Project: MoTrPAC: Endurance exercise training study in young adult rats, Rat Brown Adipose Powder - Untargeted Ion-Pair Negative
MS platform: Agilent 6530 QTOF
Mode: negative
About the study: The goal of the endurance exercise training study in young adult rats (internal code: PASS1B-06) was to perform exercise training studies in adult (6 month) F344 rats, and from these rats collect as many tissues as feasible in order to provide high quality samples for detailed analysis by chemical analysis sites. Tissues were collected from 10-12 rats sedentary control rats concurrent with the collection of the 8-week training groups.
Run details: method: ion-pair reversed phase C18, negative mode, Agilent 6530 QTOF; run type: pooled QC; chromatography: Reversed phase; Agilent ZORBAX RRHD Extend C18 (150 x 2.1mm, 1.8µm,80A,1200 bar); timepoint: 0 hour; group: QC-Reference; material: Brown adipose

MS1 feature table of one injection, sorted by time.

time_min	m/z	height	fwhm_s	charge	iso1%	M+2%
15.42	563.272	8.0e3	6	1	25	-
15.42	1078.669	5.0e3	6	1	68	21
15.42	648.249	4.9e3	6	-	-	-
15.42	528.311	4.3e3	5	-	-	-
15.42	662.366	3.4e3	6	1	32	-
15.42	1163.647	3.2e3	6	1	67	27
15.42	283.264	3.2e3	31	-	-	-
15.42	818.203	2.4e3	6	-	-	-
15.42	903.182	2.4e3	5	-	-	-
15.42	988.160	2.4e3	5	-	-	-
15.43	1178.178	6.6e3	7	1	32	-
15.43	665.340	4.1e3	6	-	-	-
15.43	1104.683	3.6e3	5	1	52	-
15.43	633.352	2.2e3	7	1	45	-
15.43	498.246	2.1e3	8	-	-	-
15.43	1189.662	2.0e3	4	1	65	-
15.45	1093.201	7.6e3	7	1	39	16
15.45	435.129	7.0e3	6	-	-	-
15.45	748.550	6.2e3	6	1	49	15
15.45	435.252	3.3e3	7	-	-	-
15.45	729.385	2.7e3	5	1	51	-
15.45	543.450	2.4e3	5	-	-	-
15.47	395.248	6.9e3	5	-	-	-
15.47	417.223	6.2e3	7	1	19	-
15.47	420.198	6.1e3	7	1	29	-
15.47	848.579	5.5e3	5	1	46	-
15.47	279.233	4.2e3	7	-	-	-
15.47	423.172	4.0e3	6	-	-	-
15.47	437.126	2.5e3	7	-	-	-
15.47	457.399	2.1e3	6	-	-	-
15.47	432.153	2.1e3	7	-	-	-
15.48	655.472	8.2e3	4	1	38	-
15.48	677.455	7.8e3	5	1	58	-
15.48	315.232	5.1e3	5	-	-	-
15.48	509.148	3.7e3	5	-	-	-
15.48	494.214	3.3e3	5	-	-	-
15.48	497.188	2.9e3	5	-	-	-
15.48	607.494	2.6e3	4	1	49	-
15.48	495.301	2.2e3	43	-	-	-
15.50	283.259	3.9e3	4	-	-	-
15.50	444.307	2.8e3	5	-	-	-
15.50	491.239	2.1e3	5	-	-	-
15.52	439.274	5.1e3	7	-	-	-
15.53	769.275	7.1e3	6	1	39	-
15.53	854.253	5.7e3	6	1	33	-
15.53	939.231	4.2e3	6	1	48	-
15.53	1024.209	3.7e3	6	-	-	-
15.53	1109.186	2.6e3	5	1	45	-
15.53	1194.164	1.9e3	6	-	-	-
15.55	691.216	6.6e3	6	1	25	-
15.55	861.171	5.0e3	5	-	-	-
15.55	483.300	4.4e3	6	-	-	-
15.55	1031.128	2.7e3	6	-	-	-
15.55	579.440	2.6e3	5	1	37	-
15.55	653.454	2.1e3	5	1	68	-
15.55	395.261	1.9e3	10	-	-	-
15.55	764.555	1.9e3	14	-	-	-
15.56	606.238	8.0e3	5	1	25	-
15.56	946.148	5.0e3	5	1	25	-
15.56	776.194	4.6e3	6	1	38	-
15.56	527.329	3.0e3	6	1	37	-
15.56	824.587	2.4e3	11	1	43	-
15.56	1116.104	2.2e3	5	-	-	-
15.56	552.216	1.9e3	5	-	-	-
15.58	467.239	6.9e3	6	1	40	-
15.58	714.433	5.0e3	4	1	37	-
15.58	798.565	4.1e3	6	1	54	-
15.58	538.351	3.0e3	6	1	41	-
15.58	482.168	2.2e3	5	-	-	-
15.58	558.166	2.2e3	6	-	-	-
15.58	782.568	2.1e3	4	-	-	-
15.58	881.236	1.9e3	4	-	-	-
15.60	737.487	5.0e3	6	1	50	-
15.60	609.352	4.2e3	5	1	37	-
15.60	558.261	3.1e3	6	1	35	-
15.60	580.117	2.8e3	34	-	-	-
15.61	609.278	6.1e3	5	1	32	-
15.61	716.235	4.1e3	5	-	-	-
15.61	631.258	4.1e3	5	-	-	-
15.61	544.281	3.8e3	34	-	-	-
15.61	801.215	3.4e3	6	-	-	-
15.61	358.296	3.2e3	4	-	-	-
15.61	971.172	2.4e3	4	-	-	-
15.61	886.195	2.2e3	5	-	-	-
15.61	466.296	2.1e3	10	-	-	-
15.63	520.313	2.9e3	5	-	-	-
15.63	741.293	2.9e3	8	-	-	-
15.63	1166.177	2.2e3	7	1	61	-
15.63	475.245	1.9e3	4	-	-	-
15.65	568.361	7.2e3	7	1	38	-
15.65	547.278	5.7e3	7	-	-	-
15.65	632.256	4.9e3	8	1	31	-
15.65	826.270	4.7e3	7	1	36	20
15.65	887.188	4.1e3	6	1	26	-
15.65	911.247	3.8e3	8	1	46	-
15.65	972.167	3.4e3	7	1	43	-
15.65	656.314	3.1e3	8	1	32	-
15.65	996.224	3.1e3	8	-	-	-
15.66	745.461	7.0e3	5	1	53	-
15.66	531.191	6.3e3	6	1	24	-
15.66	802.210	5.1e3	6	1	35	-
15.66	717.234	4.8e3	8	1	38	-
15.66	751.410	4.0e3	6	1	40	-
15.66	534.166	3.9e3	7	1	24	-
15.66	525.243	3.6e3	6	-	-	-
15.66	1057.143	3.0e3	6	-	-	-
15.66	1142.119	2.9e3	6	-	-	-
15.66	616.169	2.7e3	6	-	-	-
15.66	800.581	2.7e3	6	1	53	-
15.66	315.210	2.5e3	5	-	-	-
15.66	1081.201	2.4e3	8	-	-	-
15.66	968.660	2.3e3	5	1	80	-
15.66	830.438	2.3e3	4	-	-	-
15.66	750.641	2.2e3	4	1	53	-
15.66	642.396	2.1e3	4	-	-	-
15.68	379.158	5.9e3	6	-	-	-
15.68	528.217	5.1e3	8	1	34	-
15.68	774.565	3.9e3	7	1	62	-
15.68	833.415	2.9e3	5	1	66	-
15.68	613.194	2.9e3	6	-	-	-
15.68	521.457	2.7e3	6	-	-	-
15.68	459.295	2.2e3	7	-	-	-
15.68	595.319	2.2e3	6	-	-	-
15.68	533.396	2.1e3	8	-	-	-
15.68	427.193	1.9e3	5	-	-	-
15.68	643.397	1.9e3	4	-	-	-
15.68	543.438	1.9e3	8	-	-	-
15.70	609.525	5.8e3	7	1	43	-
15.70	868.064	3.6e3	32	-	-	-
15.70	678.392	2.5e3	8	1	47	-
15.70	920.027	1.9e3	32	1	49	-
15.71	458.169	2.5e3	9	-	-	-
15.73	933.691	2.7e3	4	-	-	-
15.73	713.473	2.4e3	4	-	-	-
15.73	604.529	2.2e3	4	-	-	-
15.75	681.487	5.9e3	4	1	51	-
15.75	802.597	3.4e3	6	-	-	-
15.75	805.438	2.9e3	5	1	38	-
15.75	496.229	2.7e3	6	1	52	-
15.75	387.287	2.5e3	6	-	-	-
15.75	906.012	2.2e3	31	-	-	-
15.75	659.505	2.0e3	4	-	-	-
15.76	480.309	7.4e3	7	1	20	-
15.76	852.613	3.3e3	5	1	52	-
15.76	384.311	3.1e3	6	-	-	-
15.76	511.160	2.4e3	5	-	-	-
15.76	798.274	2.4e3	6	1	27	-
15.76	621.334	2.3e3	6	1	48	-
15.78	540.366	3.1e3	8	1	50	-
15.78	352.245	3.0e3	26	-	-	-
15.78	664.383	2.2e3	6	-	-	-
15.80	1180.195	7.3e3	6	1	33	-
15.80	821.034	3.0e3	31	-	-	-
15.80	667.355	2.9e3	6	-	-	-
15.80	390.310	2.8e3	8	-	-	-
15.80	790.596	2.4e3	5	1	50	-
15.80	619.472	2.1e3	4	-	-	-
15.81	465.306	1.9e3	6	-	-	-
15.83	566.101	3.3e3	36	-	-	-
15.83	453.289	1.9e3	4	-	-	-
15.85	736.057	2.5e3	31	-	-	-
15.86	569.360	6.4e3	8	-	-	-
15.86	317.249	5.9e3	6	-	-	-
15.86	390.301	4.8e3	5	1	35	-
15.86	566.383	2.8e3	7	1	39	-
15.86	877.498	2.7e3	5	1	52	-
15.88	231.943	7.8e3	37	-	-	-
15.88	316.921	7.8e3	36	-	-	-
15.88	569.356	5.7e3	7	1	56	-
15.88	1039.232	2.4e3	19	-	-	-
15.90	250.145	4.3e3	6	-	-	-
15.90	141.017	4.1e3	22	-	-	-
15.90	1038.019	4.0e3	31	-	-	-
15.90	1122.995	3.5e3	31	-	-	-
15.90	665.094	3.3e3	33	-	-	-
15.90	593.478	2.6e3	9	1	32	-
15.90	750.072	2.1e3	36	1	32	-
15.90	1124.210	2.0e3	29	-	-	-
15.91	651.078	3.2e3	31	-	-	-
15.91	954.253	2.3e3	15	-	-	-
15.91	981.956	2.2e3	29	-	-	-
15.91	715.416	2.1e3	5	1	50	-
15.91	990.990	1.9e3	30	-	-	-
15.93	283.264	4.5e3	18	1	24	-
15.93	953.042	3.6e3	33	1	33	-
15.93	574.334	3.0e3	6	-	-	-
15.93	487.160	2.8e3	5	1	36	-
15.93	491.320	2.4e3	9	-	-	-
15.93	469.256	2.4e3	4	-	-	-
15.93	633.487	2.1e3	4	-	-	-
15.95	820.220	7.5e3	5	1	23	10
15.95	552.352	6.4e3	6	1	27	-
15.95	905.199	5.4e3	5	1	33	-
15.95	1160.128	3.2e3	4	-	-	-
15.95	390.312	2.7e3	6	-	-	-
15.95	727.592	2.4e3	22	-	-	-
15.96	990.175	5.9e3	5	-	-	-
15.96	562.358	4.7e3	6	1	21	-
15.96	562.313	3.4e3	7	1	35	-
15.96	1075.157	3.0e3	5	-	-	-
